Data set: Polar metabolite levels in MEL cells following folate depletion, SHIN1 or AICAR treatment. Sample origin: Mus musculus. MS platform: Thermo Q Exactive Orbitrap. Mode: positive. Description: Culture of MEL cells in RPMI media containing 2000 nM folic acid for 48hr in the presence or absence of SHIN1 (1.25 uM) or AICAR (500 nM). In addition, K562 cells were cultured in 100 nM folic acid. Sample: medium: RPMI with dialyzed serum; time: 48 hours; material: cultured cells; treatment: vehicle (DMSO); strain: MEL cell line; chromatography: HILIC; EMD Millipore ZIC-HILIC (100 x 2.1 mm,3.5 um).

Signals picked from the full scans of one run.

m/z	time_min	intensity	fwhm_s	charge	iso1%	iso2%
201.001	10.84	1.8e6	18	1	7	-
104.071	10.84	1.7e6	180	-	-	-
413.104	10.84	1.6e6	13	1	15	3
285.072	10.84	8.7e5	14	1	10	-
333.086	10.84	5.0e5	34	-	-	-
210.076	10.84	4.5e5	14	-	-	-
244.079	10.84	3.3e5	9	-	-	-
378.067	10.84	3.1e5	14	1	7	-
176.103	10.84	2.3e5	103	-	-	-
418.060	10.86	9.5e5	11	1	18	5
196.046	10.88	1.8e6	27	1	6	-
198.098	10.88	5.3e5	11	-	-	-
309.095	10.88	4.6e5	49	-	-	-
172.024	10.88	2.9e5	23	-	-	-
299.088	10.88	2.6e5	14	-	-	-
345.043	10.92	6.2e5	11	1	14	-
274.056	10.92	5.3e5	18	1	12	-
313.030	10.92	4.5e5	13	1	4	-
489.086	10.92	3.5e5	10	1	26	-
259.045	10.92	2.5e5	14	-	-	-
252.993	10.96	5.9e5	11	-	-	-
181.009	10.96	2.8e5	11	-	-	-
336.104	10.96	2.6e5	13	2	27	-
86.060	10.96	2.3e5	186	-	-	-
320.098	10.98	5.8e5	49	1	9	-
330.093	10.98	2.5e5	14	-	-	-
324.093	11.00	1.2e6	18	-	-	-
447.019	11.00	8.3e5	9	1	16	-
205.082	11.00	8.2e5	16	-	-	-
228.051	11.00	6.8e5	14	-	-	-
276.072	11.00	5.3e5	43	1	14	-
321.093	11.00	4.2e5	64	-	-	-
319.077	11.00	3.8e5	16	1	6	-
380.112	11.00	3.3e5	10	1	25	-
346.125	11.00	3.1e5	14	1	5	-
282.082	11.00	3.0e5	15	-	-	-
307.077	11.00	2.7e5	18	-	-	-
348.056	11.00	2.7e5	29	-	-	-
365.083	11.00	2.6e5	15	-	-	-
746.099	11.00	2.5e5	14	-	-	-
290.033	11.00	2.5e5	10	-	-	-
618.074	11.00	2.4e5	11	-	-	-
446.023	11.00	2.3e5	9	-	-	-
337.088	11.02	6.0e5	32	1	10	-
257.112	11.04	3.1e5	10	-	-	-
120.029	11.04	2.5e5	9	-	-	-
114.055	11.04	2.3e5	124	-	-	-
441.068	11.05	4.5e5	35	-	-	-
454.999	11.07	1.3e6	12	1	16	4
191.019	11.07	1.2e6	20	-	-	-
200.056	11.07	8.6e5	16	-	-	-
439.021	11.07	7.5e5	11	1	18	11
182.045	11.07	5.5e5	16	-	-	-
759.976	11.07	5.3e5	18	1	31	20
295.051	11.07	4.7e5	12	1	18	-
383.014	11.07	4.5e5	14	1	13	-
367.036	11.07	3.7e5	14	-	-	-
538.128	11.07	3.2e5	14	1	22	-
455.091	11.07	2.8e5	11	1	21	-
627.950	11.07	2.6e5	20	-	-	-
227.053	11.07	2.5e5	23	-	-	-
176.056	11.07	2.4e5	18	-	-	-
342.103	11.07	2.4e5	14	-	-	-
145.013	11.07	2.3e5	20	-	-	-
617.948	11.07	2.2e5	11	-	-	-
217.046	11.07	2.2e5	16	-	-	-
288.072	11.11	1.2e6	19	1	13	-
322.077	11.11	5.4e5	17	1	10	-
216.018	11.11	5.0e5	23	-	-	-
358.041	11.11	4.8e5	16	1	15	-
200.041	11.11	4.8e5	23	-	-	-
376.051	11.11	4.1e5	16	1	23	-
81.999	11.11	3.2e5	11	-	-	-
174.992	11.11	3.0e5	20	-	-	-
165.051	11.11	2.6e5	39	-	-	-
269.567	11.11	2.4e5	15	-	-	-
783.472	11.11	2.2e5	9	-	-	-
171.040	11.11	2.2e5	30	-	-	-
81.998	11.11	2.2e5	16	-	-	-
508.043	11.13	2.9e5	14	1	9	-
508.035	11.13	2.7e5	16	-	-	-
428.037	11.15	9.4e5	19	1	14	2
753.972	11.15	6.7e5	16	-	-	-
210.061	11.15	6.7e5	16	-	-	-
551.954	11.15	2.5e5	20	-	-	-
547.000	11.17	8.4e5	14	-	-	-
422.036	11.19	1.6e6	14	1	8	2
351.067	11.19	1.2e6	16	1	10	1
348.071	11.19	9.2e5	21	1	11	-
707.000	11.19	7.5e5	11	-	-	-
481.124	11.19	5.9e5	23	1	24	-
301.067	11.19	3.7e5	48	-	-	-
567.971	11.19	3.6e5	18	-	-	-
176.038	11.19	3.4e5	14	-	-	-
567.062	11.19	2.2e5	14	-	-	-
150.040	11.19	2.1e5	23	-	-	-
341.091	11.21	3.5e5	11	1	27	-
304.078	11.21	2.2e5	11	-	-	-
191.067	11.22	8.6e5	18	-	-	-
160.024	11.22	3.4e5	14	-	-	-
